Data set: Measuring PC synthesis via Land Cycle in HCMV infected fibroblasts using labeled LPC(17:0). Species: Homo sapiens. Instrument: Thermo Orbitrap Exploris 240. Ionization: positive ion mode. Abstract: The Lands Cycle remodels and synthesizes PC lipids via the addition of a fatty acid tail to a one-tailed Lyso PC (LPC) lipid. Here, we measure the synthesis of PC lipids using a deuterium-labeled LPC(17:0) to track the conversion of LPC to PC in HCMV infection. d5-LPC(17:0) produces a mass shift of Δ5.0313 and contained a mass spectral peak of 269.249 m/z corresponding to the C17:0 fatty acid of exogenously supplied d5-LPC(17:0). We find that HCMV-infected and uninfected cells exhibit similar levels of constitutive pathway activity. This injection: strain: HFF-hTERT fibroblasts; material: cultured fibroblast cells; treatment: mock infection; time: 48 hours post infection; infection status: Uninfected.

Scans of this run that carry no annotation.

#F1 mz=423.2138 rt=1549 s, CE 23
<peaks>
201.0706  74
299.3085  73
326.8040  67
343.7204  68
423.2142  999
</peaks>

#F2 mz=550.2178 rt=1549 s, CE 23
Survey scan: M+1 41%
<peaks>
69.0000  927
69.1747  819
74.1967  985
79.4226  879
87.0532  999
91.7270  863
163.4813  850
400.4276  944
</peaks>

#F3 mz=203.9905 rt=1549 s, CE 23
<peaks>
87.9818  129
121.9097  134
139.0623  111
143.0013  171
167.1600  127
203.9907  999
</peaks>

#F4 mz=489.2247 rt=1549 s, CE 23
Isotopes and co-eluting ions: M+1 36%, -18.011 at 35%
<peaks>
69.9172  70
70.8999  61
73.9602  61
82.0032  67
120.1101  68
133.0595  62
192.1710  66
203.0703  71
208.0815  66
301.0565  76
349.1990  83
408.8564  63
418.9972  81
446.4727  64
449.7640  65
451.8948  66
467.0690  69
472.7952  64
489.2250  999
</peaks>

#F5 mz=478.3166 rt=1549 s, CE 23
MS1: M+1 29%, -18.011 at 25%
<peaks>
52.4804  774
67.8028  812
88.9445  884
114.4401  999
150.8901  950
184.5498  826
198.2991  903
222.4860  847
273.1140  882
</peaks>

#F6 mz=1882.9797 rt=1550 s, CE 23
<peaks>
328.1620  708
331.7469  745
338.1238  868
361.9105  764
405.9688  839
465.1798  696
740.1467  839
1505.5189  999
</peaks>

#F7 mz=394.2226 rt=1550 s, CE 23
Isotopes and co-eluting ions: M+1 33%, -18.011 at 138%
<peaks>
71.9570  809
73.9633  909
189.0483  999
232.7708  806
294.1657  764
305.8431  771
346.8142  940
378.0470  801
</peaks>

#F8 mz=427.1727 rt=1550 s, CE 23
<peaks>
63.9435  173
102.0155  180
311.8775  180
339.8167  212
368.0237  204
427.1719  999
</peaks>

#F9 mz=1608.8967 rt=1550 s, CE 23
<peaks>
198.7368  919
215.9831  829
276.2005  853
340.1999  780
452.8480  763
649.9922  863
1578.5414  847
1593.7758  999
</peaks>

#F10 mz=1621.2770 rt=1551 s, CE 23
<peaks>
168.1882  925
239.6463  817
245.2096  946
414.8619  817
623.9329  908
884.1938  999
1092.9366  925
</peaks>

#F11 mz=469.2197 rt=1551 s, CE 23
<peaks>
115.1374  268
133.8938  279
175.9361  256
207.2246  270
272.1676  259
397.4140  249
429.8473  245
469.2204  999
</peaks>

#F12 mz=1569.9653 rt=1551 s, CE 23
<peaks>
193.0793  740
243.2501  638
259.4547  621
308.6049  823
334.8441  804
335.8232  867
389.1140  999
465.5245  696
698.0883  848
1032.6931  735
1078.0811  715
1084.6346  713
</peaks>

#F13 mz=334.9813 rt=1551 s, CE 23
<peaks>
78.9834  653
165.0920  603
205.0234  999
278.1819  682
</peaks>

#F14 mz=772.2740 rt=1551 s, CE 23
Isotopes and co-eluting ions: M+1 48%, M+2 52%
<peaks>
80.8781  589
80.9480  604
82.0224  652
88.9783  750
107.9668  864
117.1058  684
235.8781  739
239.0956  999
529.8451  639
600.5925  688
</peaks>

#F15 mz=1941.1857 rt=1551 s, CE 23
<peaks>
272.3977  831
462.2599  931
472.3885  952
492.4459  831
709.0063  999
1121.9729  942
1408.0549  883
</peaks>

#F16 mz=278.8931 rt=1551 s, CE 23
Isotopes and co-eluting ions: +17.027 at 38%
<peaks>
70.9452  865
226.0469  999
</peaks>

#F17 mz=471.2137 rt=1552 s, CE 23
<peaks>
61.9503  236
108.9921  166
138.0771  152
208.1645  165
435.2350  168
471.2150  999
</peaks>

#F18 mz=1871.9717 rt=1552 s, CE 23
<peaks>
161.5164  806
215.6842  862
261.7836  810
268.6334  722
423.7812  838
490.1459  666
495.8905  794
519.7787  999
549.2228  864
1296.6516  977
</peaks>

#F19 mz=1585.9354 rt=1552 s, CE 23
<peaks>
164.8198  999
171.4014  861
192.2100  945
204.2202  780
209.4509  981
229.2965  799
254.9214  832
303.3636  926
685.3066  939
742.6535  905
1333.9103  994
</peaks>

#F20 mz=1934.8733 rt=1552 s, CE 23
<peaks>
291.2796  842
292.2315  965
371.1444  826
382.6250  964
451.2495  824
485.6125  999
512.9252  990
522.0604  794
908.2142  897
</peaks>

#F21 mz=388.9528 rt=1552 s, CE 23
<peaks>
98.8710  937
102.0334  882
117.9274  875
175.0597  999
345.3704  978
</peaks>

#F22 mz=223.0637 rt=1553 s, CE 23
<peaks>
82.5716  130
96.1406  123
100.8264  120
103.5630  141
112.3334  124
122.7892  150
129.8076  130
130.3563  126
223.0633  999
</peaks>

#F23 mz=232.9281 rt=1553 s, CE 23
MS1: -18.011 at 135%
<peaks>
119.9201  999
</peaks>

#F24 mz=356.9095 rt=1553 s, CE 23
<peaks>
73.0469  999
83.9595  702
88.0749  767
123.9026  843
174.1541  893
</peaks>

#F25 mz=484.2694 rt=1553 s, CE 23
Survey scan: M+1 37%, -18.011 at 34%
<peaks>
55.3192  257
55.8596  267
78.5871  316
97.5540  311
155.8313  284
185.7177  320
484.2759  999
</peaks>

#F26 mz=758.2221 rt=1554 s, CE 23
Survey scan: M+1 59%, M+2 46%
<peaks>
88.8839  40
149.0446  75
167.0555  68
221.0847  146
225.0431  75
239.0949  191
281.0509  313
295.1045  100
299.0616  999
313.1147  42
327.2391  35
341.0187  93
355.0697  455
359.0284  379
385.6859  40
415.0360  365
429.0887  569
475.0028  45
503.1069  466
504.1114  41
688.9085  37
758.2222  75
</peaks>

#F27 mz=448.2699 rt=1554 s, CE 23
<peaks>
84.8826  919
131.1038  806
158.9537  884
239.7346  958
346.2460  822
347.6903  784
355.9441  999
</peaks>

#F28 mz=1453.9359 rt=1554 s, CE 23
<peaks>
186.1660  683
196.2397  734
228.8030  689
346.7354  806
538.0526  819
553.9268  784
556.3696  754
585.8224  696
661.9122  999
1076.8721  885
1119.4576  929
</peaks>

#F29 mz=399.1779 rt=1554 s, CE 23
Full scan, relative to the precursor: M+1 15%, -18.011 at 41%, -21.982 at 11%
<peaks>
71.8974  21
74.1066  24
82.9540  21
159.0410  20
179.1978  26
297.0313  23
357.2571  23
399.1779  999
</peaks>

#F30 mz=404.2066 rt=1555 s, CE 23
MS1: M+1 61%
<peaks>
50.1495  843
56.3750  870
57.3775  908
58.7364  937
59.1540  869
76.2930  884
130.1838  885
155.7666  999
217.2432  915
217.7047  787
240.2527  858
256.4919  899
</peaks>

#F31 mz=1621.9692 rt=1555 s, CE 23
<peaks>
151.1578  163
158.6275  189
185.6883  169
261.5662  170
265.3701  157
283.2077  178
292.4544  181
330.9958  170
884.3897  162
1444.7336  216
1621.9711  999
</peaks>

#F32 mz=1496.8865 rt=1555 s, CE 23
<peaks>
206.1429  779
300.7540  813
1160.5088  999
1205.3076  793
</peaks>

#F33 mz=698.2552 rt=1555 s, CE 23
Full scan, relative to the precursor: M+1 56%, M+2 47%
<peaks>
80.9478  719
176.8958  363
186.2000  385
221.0836  696
239.0954  999
256.7119  384
295.1037  857
369.1215  915
460.9714  472
567.9393  434
636.0111  409
</peaks>

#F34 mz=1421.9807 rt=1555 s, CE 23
<peaks>
151.9698  132
181.8446  143
202.0657  226
463.7739  154
523.4005  156
555.5742  150
698.0515  152
1001.9564  187
1171.5920  154
1273.3477  161
1347.9247  161
1403.3739  140
1421.9811  999
</peaks>

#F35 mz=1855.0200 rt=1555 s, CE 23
<peaks>
157.5172  873
166.8823  848
173.3756  818
178.9147  772
224.8578  813
245.8716  799
319.9781  819
328.4468  999
332.8591  856
349.5267  807
393.5553  809
460.9390  909
1518.4161  893
1792.6823  908
</peaks>

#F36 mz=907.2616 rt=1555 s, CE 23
<peaks>
99.2700  999
103.6683  759
108.7926  932
109.1144  861
109.5753  904
169.3265  733
384.3730  848
402.9826  976
</peaks>

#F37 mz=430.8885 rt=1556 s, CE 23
<peaks>
52.0069  598
106.1085  499
158.1203  507
177.0967  527
193.8465  594
233.0553  636
268.7631  526
277.3492  573
281.2409  541
359.9356  656
361.0259  999
</peaks>

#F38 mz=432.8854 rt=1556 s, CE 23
<peaks>
97.9681  982
99.8645  932
144.1507  999
160.0404  976
</peaks>

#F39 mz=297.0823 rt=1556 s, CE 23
<peaks>
80.0334  582
202.0656  999
231.1788  676
245.1471  615
262.8669  670
291.9968  538
</peaks>

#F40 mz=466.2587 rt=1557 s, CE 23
<peaks>
97.9542  736
114.8966  846
118.1236  928
200.0457  852
201.9808  874
309.8839  930
447.3273  999
</peaks>

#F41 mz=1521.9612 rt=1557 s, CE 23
<peaks>
150.8646  136
171.5431  138
265.8510  145
337.4368  115
357.8234  136
389.4564  166
440.8330  141
562.2490  157
706.9263  138
770.3017  138
964.3021  140
1521.9698  999
</peaks>

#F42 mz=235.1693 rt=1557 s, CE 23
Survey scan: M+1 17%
<peaks>
50.0274  7
235.1692  999
</peaks>

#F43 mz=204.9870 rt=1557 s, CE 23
<peaks>
88.9781  172
105.1238  63
106.0219  67
204.9867  999
</peaks>

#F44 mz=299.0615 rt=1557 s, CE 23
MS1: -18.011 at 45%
<peaks>
65.9493  560
143.9308  549
234.8096  658
299.0627  999
</peaks>

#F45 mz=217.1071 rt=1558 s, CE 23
<peaks>
52.9589  240
155.0703  348
159.1509  207
206.2415  206
217.1060  999
</peaks>

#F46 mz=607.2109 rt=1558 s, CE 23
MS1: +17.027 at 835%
<peaks>
70.9802  824
119.9631  799
179.1057  802
228.1172  802
281.7457  759
593.3837  999
</peaks>

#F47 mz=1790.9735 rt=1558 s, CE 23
<peaks>
199.6734  927
210.7621  999
313.6173  899
344.9574  903
439.8566  806
814.1813  805
1000.1627  841
</peaks>

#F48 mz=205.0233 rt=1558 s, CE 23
<peaks>
61.0673  94
67.9222  111
88.9781  201
205.0232  999
</peaks>

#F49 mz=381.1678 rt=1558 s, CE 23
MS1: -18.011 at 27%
<peaks>
71.9759  63
81.1175  56
84.1135  58
115.1157  49
139.1567  59
169.1718  60
224.9018  59
245.7440  55
269.8007  52
271.7409  57
280.0356  55
298.1219  60
345.3249  57
381.1670  999
</peaks>

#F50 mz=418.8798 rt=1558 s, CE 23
<peaks>
56.7230  873
57.5992  770
60.2679  910
64.7256  859
70.7142  784
103.4928  854
164.9875  928
350.8941  999
</peaks>

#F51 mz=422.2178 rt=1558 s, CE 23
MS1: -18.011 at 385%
<peaks>
54.9855  721
78.0382  780
78.9841  861
136.8645  901
142.8230  819
242.0947  849
306.2901  863
325.9364  872
356.7634  999
359.2708  823
</peaks>

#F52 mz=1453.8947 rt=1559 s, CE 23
<peaks>
278.2506  785
298.2689  740
484.2584  999
530.5922  769
570.6474  686
624.0827  674
813.4135  699
1135.7458  795
1356.3075  662
</peaks>

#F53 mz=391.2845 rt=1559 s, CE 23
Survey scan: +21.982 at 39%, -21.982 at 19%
<peaks>
54.4908  948
60.3152  890
66.4395  999
77.2130  932
120.4221  901
151.2404  972
213.7630  897
252.3173  923
</peaks>

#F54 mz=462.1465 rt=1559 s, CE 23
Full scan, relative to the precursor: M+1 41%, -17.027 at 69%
<peaks>
56.0182  832
167.9577  939
250.2771  844
408.2365  798
458.4152  999
</peaks>

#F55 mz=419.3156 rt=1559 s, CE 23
<peaks>
58.0711  828
80.0643  894
125.0563  762
242.1948  972
291.9888  999
304.7376  883
377.0671  972
</peaks>

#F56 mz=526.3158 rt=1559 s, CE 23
<peaks>
58.4337  943
83.5265  865
95.2124  999
165.3847  902
171.3474  959
199.1208  898
</peaks>

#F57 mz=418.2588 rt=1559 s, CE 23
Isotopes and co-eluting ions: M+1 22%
<peaks>
52.6194  913
62.1299  927
78.2647  999
117.5104  937
124.0226  997
134.7950  854
140.6108  963
221.5978  957
273.2501  981
350.8929  941
</peaks>

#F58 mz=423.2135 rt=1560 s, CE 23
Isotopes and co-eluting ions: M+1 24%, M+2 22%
<peaks>
101.9912  67
105.0741  72
107.0258  77
170.8302  69
323.1142  64
368.7304  67
423.2146  999
</peaks>

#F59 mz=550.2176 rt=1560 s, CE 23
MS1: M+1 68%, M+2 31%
<peaks>
119.1375  811
134.1284  964
407.7937  999
423.4297  904
</peaks>

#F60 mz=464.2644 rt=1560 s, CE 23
<peaks>
102.9347  828
104.0784  809
107.1198  973
133.8794  999
404.0498  922
</peaks>

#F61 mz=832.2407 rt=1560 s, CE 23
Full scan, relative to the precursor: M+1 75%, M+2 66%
<peaks>
149.1605  55
221.0850  136
239.0952  193
281.0515  148
295.1044  69
299.0627  310
355.0701  999
359.0298  146
362.2216  69
376.4011  70
415.0373  144
429.0892  232
448.8353  65
503.1086  77
</peaks>

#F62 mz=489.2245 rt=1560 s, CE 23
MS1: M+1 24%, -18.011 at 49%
<peaks>
58.8987  63
62.0367  79
80.0577  68
169.9759  64
204.7575  54
275.9068  58
418.9940  182
427.1094  54
445.6640  64
489.2245  999
</peaks>

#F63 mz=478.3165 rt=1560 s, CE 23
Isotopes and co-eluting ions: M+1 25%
<peaks>
57.9751  985
90.0679  795
106.8970  829
449.0038  999
451.8326  890
</peaks>
